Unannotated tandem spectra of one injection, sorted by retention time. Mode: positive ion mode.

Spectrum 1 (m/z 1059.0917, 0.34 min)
121.0611: 100
138.0875: 99
922.0047: 59
139.0470: 16
139.0894: 15
923.0191: 14
112.8906: 14
122.0625: 14
906.1223: 13
984.1382: 10
140.0715: 10
114.8945: 10
267.0718: 9
134.0919: 9
154.0784: 9
826.2802: 9
844.5562: 9
864.6330: 9

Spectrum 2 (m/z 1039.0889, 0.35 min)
118.0822: 100
116.0658: 67
922.0046: 33
112.8905: 15
101.0561: 14
117.0937: 11
923.0039: 11
52.0256: 8
119.0881: 8
103.1172: 8
924.0257: 8
102.0540: 7
120.0949: 7
120.0521: 7
183.1529: 6
100.0687: 6
114.8889: 5
214.0587: 5

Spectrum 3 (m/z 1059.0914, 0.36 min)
138.0880: 100
121.0603: 77
922.0119: 40
139.0451: 14
139.0910: 12
103.0501: 12
922.9947: 11
122.0615: 10
922.1036: 9
923.9985: 8
194.0333: 8
875.3099: 8
518.2760: 7
89.1040: 7
929.0152: 7
185.0707: 7
943.8696: 7
526.5221: 6

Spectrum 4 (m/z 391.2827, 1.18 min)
149.0204: 100
150.0232: 18
100.9765: 13
162.0480: 12
148.9160: 12
270.1409: 11
128.1604: 11
201.1191: 11
218.0810: 11
300.1323: 10
121.0598: 10
142.9440: 10
265.1685: 9
114.0853: 9
115.1430: 9
271.9441: 9
251.0508: 9
366.1953: 9

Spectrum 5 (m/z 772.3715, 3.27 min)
358.1953: 100
772.3704: 79
211.1401: 48
359.1992: 34
286.1376: 29
415.1815: 28
625.3206: 23
261.1403: 22
597.3132: 21
342.1225: 19
512.2374: 18
358.2615: 17
626.3182: 17
144.0645: 16
183.1432: 16
399.1257: 14
426.9129: 14
86.1084: 14

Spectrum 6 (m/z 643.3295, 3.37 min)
229.1522: 100
286.1371: 33
387.1867: 19
245.0752: 15
202.0785: 14
437.1220: 14
132.0982: 14
427.1059: 14
199.1503: 14
197.1329: 14
112.0391: 14
415.1909: 13
432.4466: 13
227.1033: 13
381.2193: 13
211.1530: 12
302.0989: 12
348.3936: 12

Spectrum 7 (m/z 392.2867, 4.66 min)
149.0206: 100
207.0998: 21
202.0994: 19
150.0227: 19
84.0747: 15
285.2244: 13
223.1177: 12
125.1199: 11
237.1445: 11
157.1135: 11
121.0199: 11
196.1378: 11
331.2095: 11
227.1472: 11
314.1427: 11
184.1631: 10
180.8893: 10
158.9126: 10

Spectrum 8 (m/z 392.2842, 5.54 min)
149.0203: 100
121.0219: 11
202.1002: 11
150.0222: 10
151.0264: 9
105.0623: 9
345.2474: 9
315.1974: 9
240.0465: 8
85.0602: 8
118.0819: 8
149.0932: 8
169.0352: 7
176.0702: 7
209.9620: 7
104.9951: 7
219.0598: 7
295.1938: 7

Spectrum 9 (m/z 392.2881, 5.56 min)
149.0195: 100
150.0230: 27
202.1087: 22
155.1092: 14
222.9456: 13
95.0822: 12
91.9259: 12
106.0651: 12
223.1060: 12
122.9702: 12
207.1085: 12
291.1771: 11
151.0120: 11
158.9228: 11
251.2082: 10
208.9808: 10
293.1548: 10
135.0028: 9

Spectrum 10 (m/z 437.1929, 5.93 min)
437.1930: 100
267.2993: 13
211.1271: 12
273.1845: 11
164.1066: 10
314.2027: 9
280.1843: 9
251.0475: 9
266.1208: 9
327.1091: 9
244.9402: 9
361.2780: 8
304.1298: 8
367.7640: 8
346.3561: 8
93.0692: 8
149.0251: 8
435.2582: 7

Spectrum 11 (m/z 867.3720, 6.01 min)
453.1665: 100
454.1712: 37
437.1941: 20
455.1724: 19
438.1895: 17
184.0661: 4
603.5317: 4
603.5604: 4

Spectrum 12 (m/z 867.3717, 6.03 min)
453.1675: 100
454.1720: 27
437.1932: 13
455.1687: 8
438.2005: 6
456.1797: 5

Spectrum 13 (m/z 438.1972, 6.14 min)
438.1961: 100
303.1222: 14
304.1304: 4
217.0048: 4
384.8452: 4
121.0903: 4
177.1366: 4
345.7677: 4
376.2522: 4
124.9821: 4
132.9709: 4
404.3223: 4
91.0492: 3
119.0775: 3
129.0506: 3
207.0140: 3
159.0605: 3
112.9837: 3

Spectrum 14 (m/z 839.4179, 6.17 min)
437.1949: 100
438.1987: 35
415.2107: 15
453.1815: 14
284.6908: 12
459.0942: 11
723.4768: 11
473.1835: 10
536.8900: 10
331.2276: 10
425.1200: 9
439.1891: 9
441.2880: 9
450.0585: 9
224.0183: 9
352.1736: 9
421.2311: 9
89.0984: 8

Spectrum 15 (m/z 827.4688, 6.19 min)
437.1917: 100
438.1942: 25
184.0708: 22
115.0833: 10
413.3281: 9
134.9982: 8
415.3446: 8
203.0661: 8
359.1352: 8
440.2021: 8
149.0252: 7
708.3194: 7
767.9679: 7
403.1283: 7
121.0948: 7
300.1632: 7
399.2384: 7
80.9758: 6

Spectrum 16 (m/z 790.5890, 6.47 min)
184.0708: 100
185.0677: 16
425.2104: 12
151.1440: 11
605.5546: 11
156.0192: 11
326.6959: 11
668.2103: 11
192.1359: 10
210.9626: 10
477.0923: 10
513.0355: 10
121.0970: 10
135.1114: 10
177.1552: 10
175.1347: 10
349.2590: 9
193.1372: 9

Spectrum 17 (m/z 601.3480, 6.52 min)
323.1572: 100
324.1609: 18
321.1327: 14
112.0686: 13
325.1562: 13
413.3214: 13
336.1079: 12
339.1468: 12
152.0005: 12
338.2213: 12
455.3116: 12
177.1155: 11
324.2142: 11
323.0091: 11
120.9636: 10
358.1601: 10
151.0119: 10
326.0745: 10

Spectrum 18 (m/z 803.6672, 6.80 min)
184.0698: 100
160.9995: 16
176.0694: 15
656.9635: 15
195.0684: 15
273.2372: 13
158.0144: 12
602.5870: 12
413.2708: 12
325.1599: 11
285.8661: 11
429.0351: 11
624.0349: 11
717.9747: 11
134.9982: 11
385.0911: 11
400.0808: 11
442.2993: 11

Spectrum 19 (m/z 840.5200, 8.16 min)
184.0711: 100
577.5192: 29
204.0827: 24
782.5871: 23
186.0712: 17
780.5720: 15
778.5887: 13
723.5117: 12
580.5365: 12
140.0686: 11
656.6026: 11
577.6523: 11
742.0303: 11
783.5840: 11
721.5058: 10
778.6366: 10
832.5953: 10
472.3325: 10

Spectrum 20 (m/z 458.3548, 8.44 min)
220.1585: 100
244.8595: 100
214.9601: 92
119.9796: 89
255.9957: 84
351.1860: 81
315.8188: 79
439.3322: 79
369.3517: 74
161.1307: 66
367.1926: 66
411.3438: 66
228.9816: 63
428.1916: 63
123.0739: 55
257.2685: 50
251.1894: 48
292.0668: 48

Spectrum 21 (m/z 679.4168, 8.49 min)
679.4185: 100
325.1809: 5
268.1265: 4
472.2386: 4
380.2479: 3
677.4043: 3
528.3049: 3
539.2930: 3
267.1143: 3
324.1934: 3
416.1659: 3
434.1959: 3
433.1958: 3
314.1748: 3
478.6742: 3
314.2911: 2
184.0709: 2
575.5620: 2

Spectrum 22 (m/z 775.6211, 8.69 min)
184.0717: 100
185.0730: 30
633.5759: 29
115.8587: 14
459.3544: 13
146.9763: 12
631.5758: 12
96.0851: 11
90.9696: 11
124.9985: 11
603.5485: 11
406.2034: 11
634.5853: 10
204.0815: 10
308.1890: 10
308.2343: 10
599.5218: 10
346.1974: 10

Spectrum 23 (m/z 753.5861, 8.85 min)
184.0701: 100
697.4761: 49
146.9780: 44
573.4879: 29
694.5114: 22
551.5002: 21
753.5885: 20
552.5110: 16
571.5261: 16
570.5228: 14
186.0755: 13
698.4938: 13
579.5421: 12
123.1179: 12
301.0215: 11
751.5256: 11
164.9919: 11
468.2200: 11

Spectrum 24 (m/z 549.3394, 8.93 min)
549.3418: 100
489.3157: 46
377.1950: 34
225.0736: 22
437.2154: 21
490.3176: 17
435.2585: 17
489.3527: 14
378.1958: 13
547.3687: 11
98.9176: 10
267.3060: 10
179.0627: 9
235.1226: 9
545.2224: 9
135.0167: 9
383.3613: 9
158.0669: 9

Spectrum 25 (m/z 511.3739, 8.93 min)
248.1263: 100
266.1381: 56
202.1214: 47
249.1274: 25
220.1300: 24
230.1190: 19
267.1409: 17
175.1073: 16
304.1918: 13
221.1161: 13
174.1286: 12
322.1994: 11
147.1150: 10
203.1214: 9
115.0343: 7
121.0552: 7
193.1186: 7
222.9635: 7

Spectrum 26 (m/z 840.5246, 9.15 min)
184.0709: 100
578.5154: 17
659.5963: 15
782.5693: 14
783.5704: 13
701.6391: 10
838.6400: 10
723.4963: 9
836.6097: 9
185.0716: 8
126.0534: 8
518.3163: 8
577.5230: 8
150.1874: 8
579.5312: 8
133.0833: 7
247.2978: 7
599.5121: 7

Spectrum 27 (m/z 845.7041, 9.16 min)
184.0704: 100
783.5739: 17
661.6124: 15
845.6945: 10
807.9876: 9
124.9955: 7
52.9084: 7
801.6903: 7
782.5626: 7
664.6691: 7
228.0409: 7
789.6183: 6
398.2816: 6
698.4933: 6
703.7451: 6
788.6077: 6
185.0744: 6
261.0315: 6

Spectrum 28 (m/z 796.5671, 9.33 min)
184.0705: 100
794.5861: 26
603.5443: 24
756.5368: 19
653.5523: 16
165.1142: 16
736.5771: 15
654.5488: 15
655.5605: 15
173.0283: 14
194.1553: 14
462.3485: 14
195.0016: 13
793.5453: 13
282.2747: 13
749.5328: 13
105.0643: 13
390.2067: 13

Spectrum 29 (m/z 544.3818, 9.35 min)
225.0749: 100
207.0636: 38
185.0785: 17
281.1367: 17
179.0661: 16
151.0704: 14
161.0573: 12
189.0512: 12
149.0690: 12
200.1169: 12
135.0352: 11
197.0789: 11
105.0582: 11
541.4094: 11
137.8542: 10
180.0724: 10
228.0892: 10
483.2036: 10

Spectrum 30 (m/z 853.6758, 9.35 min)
184.0721: 100
794.5975: 56
305.9808: 38
853.6735: 35
782.5604: 25
723.4924: 23
785.5804: 23
851.6677: 23
795.6169: 22
670.6082: 19
86.0900: 17
808.0084: 16
783.5521: 16
204.0867: 16
121.0971: 15
146.9824: 15
415.1873: 14
578.5210: 14

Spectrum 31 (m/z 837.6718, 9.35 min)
184.0709: 100
782.5750: 12
185.0745: 11
186.0748: 8
577.5244: 7
835.6696: 6
833.6921: 6
776.5678: 5
207.9936: 5
599.4832: 5
834.6268: 5
467.3218: 5
780.5449: 5
579.5339: 5
723.5038: 5
357.8934: 5
783.5562: 4
188.0849: 4

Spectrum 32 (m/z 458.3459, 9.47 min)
181.0458: 100
153.0507: 22
141.0509: 21
110.0642: 18
109.0595: 15
137.0547: 13
139.0364: 13
101.0685: 10
125.0580: 8
255.1134: 8
121.0948: 8
171.0623: 8
199.0560: 8
157.0489: 7
388.1204: 7
172.0595: 7
276.1035: 7
264.2565: 6

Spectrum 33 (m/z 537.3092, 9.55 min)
537.3104: 100
283.2890: 23
282.2817: 17
249.0484: 15
386.3522: 15
143.1199: 14
350.2664: 13
269.2594: 13
237.1292: 12
480.2060: 11
161.0146: 11
249.1617: 10
313.3542: 10
310.3143: 10
293.0562: 9
364.8423: 9
535.2748: 9
184.0257: 9

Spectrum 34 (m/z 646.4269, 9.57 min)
646.4267: 100
644.4109: 32
586.4025: 27
241.1019: 26
584.3909: 26
234.1478: 23
644.5939: 17
280.1494: 16
585.3964: 15
264.2650: 15
283.1129: 14
320.1447: 14
470.2478: 13
292.1549: 10
376.2159: 10
223.0986: 9
235.1548: 9
528.3372: 9

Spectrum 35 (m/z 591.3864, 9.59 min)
591.3878: 100
479.2592: 26
480.2662: 14
184.0756: 12
235.2199: 11
461.2523: 10
379.3316: 10
319.1266: 9
327.3320: 9
462.2514: 9
397.2428: 9
313.1711: 9
503.5254: 8
228.1219: 8
247.1477: 8
89.0533: 8
349.1241: 8
307.1636: 7

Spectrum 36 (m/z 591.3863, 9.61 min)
591.3814: 100
479.2657: 24
480.2554: 14
589.3906: 9
588.5453: 8
518.3075: 6
255.0802: 6
459.3157: 6
121.0609: 6
181.0478: 6
337.1801: 6
346.2820: 6
481.2762: 6
124.0792: 5
148.0778: 5
347.1966: 5
367.1526: 5
183.0561: 5

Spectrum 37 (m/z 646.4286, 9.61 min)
646.4291: 100
644.4091: 73
223.0930: 31
283.1120: 30
262.1392: 27
585.3971: 26
445.2522: 25
644.5886: 25
474.2754: 23
320.1490: 23
241.1040: 21
234.1465: 21
205.0819: 20
584.3962: 20
284.1143: 18
165.0859: 15
280.1530: 15
216.0971: 15

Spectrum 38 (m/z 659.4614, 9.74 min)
659.4622: 100
599.4367: 30
547.3422: 21
548.3438: 15
465.3347: 15
657.4319: 14
353.2070: 11
333.1392: 11
600.4368: 10
313.1996: 10
446.2613: 9
177.0891: 9
599.3323: 9
577.4533: 9
109.0940: 9
179.1028: 9
381.2762: 9
385.2943: 9

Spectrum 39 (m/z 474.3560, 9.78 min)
153.0520: 100
171.0632: 75
474.3530: 66
362.2321: 62
135.0413: 27
360.2116: 24
97.0247: 24
365.1943: 22
361.1845: 18
305.1709: 17
193.1042: 16
472.3469: 16
302.1505: 15
414.2734: 15
135.0006: 15
126.0569: 14
381.2587: 14
183.0778: 13

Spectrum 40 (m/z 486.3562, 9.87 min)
486.3529: 100
374.2303: 59
262.0999: 24
375.2372: 18
168.0700: 10
459.3376: 9
109.0255: 8
200.8600: 8
222.0681: 8
109.1006: 7
122.0637: 7
168.8853: 7
243.2044: 7
347.3264: 7
163.0669: 6
175.1029: 6
234.9734: 6
363.0337: 6

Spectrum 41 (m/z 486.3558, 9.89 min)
486.3557: 100
374.2295: 60
375.2318: 15
262.1006: 11
312.2575: 5
195.1371: 4
95.0435: 4
272.2514: 4
135.1092: 3
463.1457: 3
166.1273: 3
172.1717: 3
263.2138: 3
483.3915: 3
148.1107: 3
443.1990: 3
484.3404: 3
181.0759: 3

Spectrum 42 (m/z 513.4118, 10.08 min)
513.4131: 100
245.0307: 6
271.0960: 6
256.2589: 5
149.1273: 5
290.1711: 5
258.3059: 5
405.9314: 5
501.3830: 5
147.0999: 5
300.2975: 5
508.7720: 4
474.3568: 4
101.0645: 4
120.0820: 4
207.1859: 4
103.1113: 4
213.0757: 4

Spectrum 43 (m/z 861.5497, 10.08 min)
527.2974: 100
415.1750: 61
471.2376: 56
528.3023: 35
416.1774: 29
581.2374: 26
563.2279: 17
675.3546: 17
472.2439: 17
184.0716: 15
582.2433: 14
731.4138: 13
638.3001: 13
861.5544: 11
417.1841: 10
676.3600: 9
564.2278: 8
732.4196: 8

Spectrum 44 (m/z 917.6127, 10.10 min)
471.2386: 100
527.3005: 95
415.1754: 79
581.2350: 66
637.3000: 63
675.3538: 40
563.2282: 39
472.2420: 31
528.3013: 30
582.2389: 23
731.4151: 23
416.1799: 22
693.3615: 22
619.2899: 19
749.4177: 18
676.3532: 17
638.3060: 16
259.1677: 16

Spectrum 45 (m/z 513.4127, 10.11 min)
513.4121: 100
219.1716: 10
184.2066: 9
166.1028: 9
283.2624: 9
239.1757: 7
326.7644: 7
287.8258: 7
283.1840: 7
426.8355: 6
197.1332: 6
287.1483: 6
469.3394: 6
511.5692: 6
352.8310: 6
336.3670: 6
282.2848: 6
311.2748: 6

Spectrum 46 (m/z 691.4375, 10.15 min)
691.4360: 100
631.4137: 32
251.0899: 29
252.0927: 22
325.1639: 20
269.1022: 17
519.2892: 16
184.0701: 14
689.4756: 13
326.1841: 11
688.4764: 10
307.1535: 9
581.3141: 9
205.0824: 9
233.0767: 9
579.3159: 8
611.4540: 8
689.5128: 7

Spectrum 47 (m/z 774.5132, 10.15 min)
184.0711: 100
774.5079: 53
185.0720: 20
295.1200: 17
772.4933: 15
633.5712: 12
714.4919: 12
772.6011: 12
337.1282: 11
631.5583: 11
277.1005: 11
288.1595: 11
333.1661: 9
409.2323: 8
187.1208: 7
605.5818: 7
772.1656: 7
336.1898: 7

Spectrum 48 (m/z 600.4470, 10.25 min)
225.0734: 100
207.0612: 19
281.1364: 17
179.0675: 16
151.0714: 12
226.0778: 12
227.0815: 11
197.0773: 9
243.0856: 8
198.0776: 6
151.1024: 5
161.0520: 5
488.2870: 5
107.0439: 5
197.1079: 5
110.8765: 4
253.1433: 4
412.2755: 4

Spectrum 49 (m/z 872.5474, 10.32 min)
872.5480: 100
313.0898: 30
810.5900: 30
295.0792: 25
791.5688: 20
184.0719: 20
146.9800: 20
303.1705: 20
250.0848: 17
507.3020: 17
138.0759: 17
812.5143: 16
276.1827: 16
789.5183: 16
86.0937: 16
575.5283: 15
823.6773: 15
154.1008: 15

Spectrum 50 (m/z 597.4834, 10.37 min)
225.0744: 100
264.1196: 49
207.0620: 28
192.1349: 21
115.0812: 15
179.0653: 13
236.1275: 13
265.1227: 12
282.1271: 12
161.0620: 11
262.1075: 11
220.0953: 10
334.0302: 10
310.3120: 9
352.3156: 9
499.2657: 9
368.0081: 9
597.4818: 8

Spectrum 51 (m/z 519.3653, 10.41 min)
519.3639: 100
407.2418: 40
408.2425: 11
295.1110: 11
307.1066: 9
282.0642: 9
364.1698: 8
136.8895: 7
250.1476: 7
323.6526: 7
254.0518: 7
166.1656: 7
253.0706: 7
176.0853: 7
210.0541: 7
124.0815: 7
208.1855: 6
154.0514: 6

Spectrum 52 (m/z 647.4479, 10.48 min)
647.4449: 100
535.3162: 21
264.2664: 14
536.3246: 12
423.1980: 10
115.0825: 8
255.0752: 8
265.2712: 8
425.1981: 7
190.8977: 6
162.0454: 6
130.0757: 6
613.5936: 6
113.0658: 5
119.0450: 5
383.8205: 5
517.3016: 5
263.2547: 5

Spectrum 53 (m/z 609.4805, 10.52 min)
276.1202: 100
204.1340: 40
147.1210: 11
202.1230: 10
94.0537: 10
250.1409: 10
121.0576: 10
327.3378: 10
277.1258: 9
282.2768: 9
174.1215: 8
607.4961: 8
248.1286: 8
390.2182: 8
146.8539: 8
115.0824: 7
230.1230: 7
120.9986: 7

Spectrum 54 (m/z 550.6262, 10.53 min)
550.6293: 100
162.0479: 23
479.3961: 15
183.1342: 15
321.1149: 14
437.4008: 14
171.1350: 13
211.1098: 13
271.2365: 12
265.2688: 12
211.1503: 12
346.0344: 11
282.2777: 10
296.2568: 10
218.9155: 10
457.2266: 10
177.0441: 10
289.1389: 10

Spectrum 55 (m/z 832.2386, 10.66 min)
184.0709: 100
299.0568: 53
355.0689: 51
185.0778: 29
357.0617: 21
429.0922: 15
222.0815: 14
504.1093: 14
631.6199: 13
221.0777: 13
107.9612: 11
161.0727: 11
828.5609: 11
359.0304: 10
175.0949: 10
301.0461: 10
155.9000: 10
689.0578: 10

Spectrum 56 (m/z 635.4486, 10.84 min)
635.4442: 100
633.4342: 46
264.2650: 24
521.3054: 11
101.0685: 11
137.0648: 11
283.2509: 11
300.2083: 10
523.3196: 10
349.2804: 10
509.4180: 10
252.2670: 9
313.1540: 9
411.1949: 9
177.1025: 9
294.1465: 9
317.8710: 9
524.4085: 9

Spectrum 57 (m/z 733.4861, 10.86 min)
184.0710: 100
733.4865: 90
279.0865: 15
621.3738: 12
591.5300: 11
179.1027: 10
415.3853: 10
589.6003: 10
115.0706: 9
286.2798: 9
118.9497: 9
451.3123: 9
730.5283: 9
175.1317: 9
674.4774: 9
185.0800: 8
248.9984: 8
217.1017: 8

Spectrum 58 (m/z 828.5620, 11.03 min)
828.5629: 100
334.1609: 37
295.1158: 33
335.1664: 23
353.1805: 22
352.1745: 20
151.8538: 19
347.1702: 18
783.0317: 16
306.1729: 15
204.1387: 15
341.3035: 15
570.3810: 15
296.1205: 15
371.1884: 15
762.5195: 15
111.1133: 15
184.0693: 15

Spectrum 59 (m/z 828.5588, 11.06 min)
828.5616: 100
334.1626: 44
184.0708: 26
328.1534: 22
355.0681: 22
352.1691: 18
123.1513: 18
815.7454: 17
296.1222: 17
450.2320: 17
288.1635: 16
768.6286: 16
334.2097: 15
771.5600: 15
304.1861: 15
297.1100: 14
260.1594: 14
769.5641: 14

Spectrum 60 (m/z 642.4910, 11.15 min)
213.0751: 100
253.0734: 49
235.0597: 41
209.0754: 39
193.0468: 36
191.0684: 31
254.0715: 27
640.5253: 27
185.0784: 21
181.0456: 17
213.1165: 15
163.0667: 14
231.0894: 14
309.1255: 14
535.3147: 14
116.0708: 13
281.1279: 13
503.3660: 13

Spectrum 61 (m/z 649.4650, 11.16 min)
647.4502: 100
649.4651: 99
213.0759: 42
535.3235: 30
590.4526: 17
149.0547: 14
478.3228: 10
195.0687: 10
537.3358: 9
538.3405: 9
646.6303: 8
167.1053: 7
231.7852: 7
111.0422: 7
425.2198: 7
215.0770: 7
349.1410: 7
163.1028: 6

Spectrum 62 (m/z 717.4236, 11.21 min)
497.2811: 100
717.4221: 27
498.2784: 16
577.5183: 13
193.1560: 12
194.1568: 11
605.5522: 11
498.3230: 11
578.5283: 10
420.2501: 9
442.2159: 9
363.1775: 8
647.4492: 7
137.0927: 7
247.1948: 7
510.9801: 7
648.4513: 7
243.1286: 7

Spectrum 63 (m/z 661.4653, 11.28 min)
661.4654: 100
549.3427: 35
226.0779: 27
225.0726: 25
658.4973: 21
187.0423: 20
550.3446: 19
378.1873: 18
437.2109: 18
117.0887: 17
377.1944: 16
197.0776: 15
276.2690: 15
551.3456: 15
203.1288: 15
137.0642: 15
233.0851: 15
500.1201: 15

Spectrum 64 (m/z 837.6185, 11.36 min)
346.1646: 100
364.1743: 73
476.3099: 38
365.1791: 25
347.1716: 20
155.1788: 18
299.0421: 16
86.0938: 15
87.9651: 15
246.1524: 15
250.8812: 15
357.0707: 15
164.0077: 14
229.1806: 14
774.5276: 14
296.1240: 13
816.9208: 13
834.5810: 13

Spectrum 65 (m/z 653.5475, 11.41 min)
225.0742: 100
264.1215: 29
207.0644: 17
243.0855: 16
226.0781: 6
179.0680: 6
161.0554: 5
244.0849: 5
265.1284: 5
544.3625: 5
282.1379: 5
355.2120: 5

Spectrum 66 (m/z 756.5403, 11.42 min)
756.5414: 100
184.0717: 63
320.1490: 23
321.1507: 18
225.0719: 13
696.5236: 8
585.4340: 8
338.1553: 8
645.4375: 7
124.9959: 7
285.1276: 7
584.3832: 7
713.6392: 7
118.0827: 6
302.1456: 6
303.1367: 6
146.9821: 6
321.2120: 6

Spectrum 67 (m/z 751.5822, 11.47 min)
320.1490: 100
302.1372: 25
321.1496: 22
749.5297: 12
256.1350: 10
620.3571: 9
689.5160: 8
748.5362: 8
293.1582: 8
619.3553: 7
228.1401: 6
274.1412: 6
633.5913: 6
211.0616: 6
577.3823: 6
584.3920: 6
450.2923: 6
688.5172: 5

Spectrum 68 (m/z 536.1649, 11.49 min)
299.0612: 100
415.0392: 29
300.0582: 27
416.0384: 26
149.0411: 25
167.0558: 25
282.2831: 23
301.0577: 21
283.0281: 21
360.0263: 19
359.0240: 19
505.0991: 19
221.0823: 18
281.0533: 18
344.9760: 16
281.2930: 15
225.0417: 15
133.0790: 13

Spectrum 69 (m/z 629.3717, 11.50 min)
629.3753: 100
184.8819: 23
181.0476: 20
221.1362: 20
553.3155: 19
319.2304: 19
134.9984: 17
162.0457: 17
177.1079: 16
571.4402: 16
426.3474: 16
440.2134: 16
265.2013: 16
626.4071: 15
627.4971: 15
327.0667: 15
355.0827: 15
501.2634: 15

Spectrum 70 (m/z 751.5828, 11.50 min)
320.1481: 100
321.1544: 23
748.5315: 20
302.1330: 17
339.1585: 12
322.1530: 12
694.5173: 11
274.1424: 10
391.2839: 9
256.1276: 9
145.0602: 8
338.1617: 8
451.2798: 8
185.0630: 7
137.1085: 7
142.1348: 7
90.9698: 7
169.0303: 7

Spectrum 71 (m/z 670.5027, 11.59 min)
670.5060: 100
558.3702: 61
446.2479: 37
629.3737: 24
288.9434: 17
224.0753: 16
118.0777: 15
199.0499: 15
131.0685: 14
298.9733: 13
447.2553: 13
485.3894: 13
486.9604: 13
135.0053: 13
559.3730: 12
666.7527: 12
262.8594: 12
201.1081: 12

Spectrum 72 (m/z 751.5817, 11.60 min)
320.1476: 100
302.1367: 23
749.5339: 20
321.1539: 17
339.1657: 17
274.1417: 16
101.0671: 14
228.1300: 14
321.1974: 14
748.6643: 13
749.5001: 13
174.0602: 13
161.1107: 12
257.1381: 12
152.1012: 12
354.0383: 12
517.9511: 12
657.5762: 12

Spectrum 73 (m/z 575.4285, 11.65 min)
575.4287: 100
463.3013: 33
464.3072: 10
431.3202: 8
351.2426: 7
240.0623: 7
122.0463: 6
452.3949: 6
223.1629: 6
351.1828: 6
224.0844: 6
555.3422: 6
146.0964: 5
572.4340: 5
399.4697: 5
181.0530: 5
465.3050: 5
111.0610: 5

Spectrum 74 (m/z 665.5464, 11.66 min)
204.1347: 100
276.1208: 80
248.1311: 23
205.1389: 19
663.5490: 19
277.1282: 16
192.1664: 15
663.4388: 15
220.1265: 15
135.0724: 14
419.2642: 14
147.1135: 13
558.4327: 13
225.0732: 12
87.0464: 12
176.1226: 12
294.1317: 12
121.0732: 11

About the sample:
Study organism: Homo sapiens
Instrument: maXis
Preparation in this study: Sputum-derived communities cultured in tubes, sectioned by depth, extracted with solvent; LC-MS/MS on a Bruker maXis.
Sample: material: sputum culture section; treatment: untreated
Title: 3D WinCF Tubes
Repository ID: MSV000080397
